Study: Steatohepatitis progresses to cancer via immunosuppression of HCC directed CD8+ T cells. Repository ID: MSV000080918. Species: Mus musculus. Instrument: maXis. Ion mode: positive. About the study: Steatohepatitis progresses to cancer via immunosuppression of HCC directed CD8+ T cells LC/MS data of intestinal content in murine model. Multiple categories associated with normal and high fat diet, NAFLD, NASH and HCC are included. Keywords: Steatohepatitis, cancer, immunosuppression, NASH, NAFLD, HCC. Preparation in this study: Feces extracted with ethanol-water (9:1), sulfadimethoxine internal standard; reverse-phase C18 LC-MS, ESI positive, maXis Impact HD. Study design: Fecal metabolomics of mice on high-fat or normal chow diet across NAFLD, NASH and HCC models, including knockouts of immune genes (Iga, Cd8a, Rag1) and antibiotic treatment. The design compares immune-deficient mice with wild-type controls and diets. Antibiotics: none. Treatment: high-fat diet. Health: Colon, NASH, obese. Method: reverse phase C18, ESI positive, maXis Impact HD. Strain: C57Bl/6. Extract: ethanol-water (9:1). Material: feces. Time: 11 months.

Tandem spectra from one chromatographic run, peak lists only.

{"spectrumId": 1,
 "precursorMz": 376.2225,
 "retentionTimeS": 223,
 "mzs": [376.2205, 229.1540, 245.1261, 202.0875, 120.0820, 217.1348, 174.0492, 230.1547, 357.2414, 131.0425, 188.0984, 280.1172, 93.0726, 241.1550, 201.1198, 205.0749, 173.1133, 86.0960],
 "intensities": [999, 649, 301, 224, 194, 175, 154, 141, 141, 138, 126, 126, 114, 114, 111, 108, 105, 98]}

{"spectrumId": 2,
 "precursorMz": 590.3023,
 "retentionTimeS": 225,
 "mzs": [213.1231, 590.3033, 203.1206, 215.1415, 120.0832, 204.1225, 228.1049, 494.2271, 231.1131, 479.7280, 360.1790, 364.6753, 85.9435, 86.0985, 116.0730, 322.1683, 329.1800, 212.0946],
 "intensities": [999, 816, 282, 204, 162, 138, 134, 125, 115, 115, 109, 101, 99, 99, 99, 97, 95, 90]}

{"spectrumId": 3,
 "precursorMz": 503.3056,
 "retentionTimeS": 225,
 "mzs": [503.3130, 120.0805, 316.1687, 235.1070, 86.0979, 229.1552, 185.1696, 447.2642, 207.1097, 410.2313, 501.3233, 466.2349, 496.2506, 175.1221, 384.1910, 210.1520, 171.1505, 500.2469],
 "intensities": [999, 363, 205, 188, 180, 163, 160, 160, 138, 135, 133, 128, 128, 125, 125, 123, 118, 118]}

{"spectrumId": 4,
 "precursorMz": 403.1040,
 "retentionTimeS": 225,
 "mzs": [403.1026, 179.0321, 207.0267, 351.2319, 383.2146, 291.1876, 86.0979, 147.0441, 119.0847, 308.1638, 353.0644, 154.0619, 367.2286, 178.0657, 367.0846, 251.1734, 263.0515, 129.1322],
 "intensities": [999, 386, 245, 212, 204, 197, 189, 189, 175, 175, 171, 160, 160, 156, 149, 141, 141, 137]}

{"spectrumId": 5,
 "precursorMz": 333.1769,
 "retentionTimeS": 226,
 "mzs": [333.1805, 236.1256, 268.1494, 218.1146, 163.1785, 121.0660, 183.1180, 318.1209, 209.1277, 147.0842, 81.0691, 196.1185, 251.1419, 287.1198, 314.2720, 175.1076, 165.0717, 321.1687],
 "intensities": [999, 246, 176, 170, 139, 117, 113, 113, 107, 101, 98, 98, 98, 98, 98, 95, 91, 91]}

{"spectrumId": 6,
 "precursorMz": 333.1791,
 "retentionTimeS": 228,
 "mzs": [333.1760, 273.1412, 237.1411, 315.1918, 197.1095, 131.0743, 137.0598, 280.1279, 97.0692, 236.1270, 219.1166, 248.1811, 256.2476, 329.1054, 297.1860, 255.2054, 268.1779, 314.1843],
 "intensities": [999, 114, 99, 93, 89, 85, 85, 74, 72, 70, 68, 68, 68, 66, 64, 62, 62, 62]}

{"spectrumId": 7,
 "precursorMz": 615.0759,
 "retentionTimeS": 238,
 "mzs": [130.0646, 159.0910, 147.1110, 86.0974, 427.8903, 548.2886, 611.0717, 520.3271, 610.8276, 260.2023, 458.1890, 504.3165, 610.3185, 104.0551, 345.1048, 187.1391, 253.1648, 609.0311],
 "intensities": [999, 989, 920, 801, 682, 658, 470, 450, 450, 396, 386, 366, 356, 346, 336, 331, 307, 307]}

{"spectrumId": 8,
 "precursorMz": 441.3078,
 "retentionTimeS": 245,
 "mzs": [215.1376, 120.0833, 441.3086, 439.1699, 130.0637, 159.0888, 439.2192, 387.2519, 357.2431, 369.2384, 121.0875, 233.1678, 439.2762, 243.1560, 355.1964, 297.1202, 211.0860, 405.1847],
 "intensities": [999, 382, 260, 192, 110, 101, 100, 95, 82, 82, 81, 80, 71, 67, 65, 64, 62, 62]}

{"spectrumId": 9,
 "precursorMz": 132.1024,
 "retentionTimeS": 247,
 "mzs": [132.1024, 86.0987, 113.9609, 84.8861, 88.0155, 89.0699],
 "intensities": [999, 982, 146, 116, 91, 55]}

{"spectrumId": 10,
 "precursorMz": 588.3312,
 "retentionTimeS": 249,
 "mzs": [227.1734, 588.3361, 199.1805, 343.1631, 120.0813, 213.1181, 86.0977, 423.9056, 345.1795, 344.1724, 227.1019, 586.8200, 586.3563, 424.2462, 199.1077, 175.1190, 203.1217, 200.1846],
 "intensities": [999, 773, 649, 591, 410, 290, 274, 257, 253, 211, 202, 161, 152, 143, 141, 131, 126, 122]}

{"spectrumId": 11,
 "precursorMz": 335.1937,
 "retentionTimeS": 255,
 "mzs": [335.1964, 333.1997, 289.2161, 327.1675, 271.2097, 238.1456, 319.2001, 163.1108, 290.2333, 185.1309, 275.2602, 163.0448, 281.1954, 161.0049, 120.0818, 261.1889, 316.1992, 115.0846],
 "intensities": [999, 188, 180, 136, 120, 114, 112, 103, 98, 93, 90, 87, 87, 84, 82, 82, 82, 79]}

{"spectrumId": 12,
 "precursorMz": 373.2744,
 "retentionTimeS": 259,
 "mzs": [371.2549, 237.1632, 145.0997, 353.2415, 86.0978, 354.2552, 317.2198, 335.2288, 355.2564, 243.1398, 261.1635, 214.1646, 276.1369, 336.2271, 254.1585, 313.1071, 335.1125, 241.1649],
 "intensities": [999, 480, 455, 421, 287, 278, 266, 253, 245, 202, 202, 190, 185, 185, 169, 164, 164, 160]}
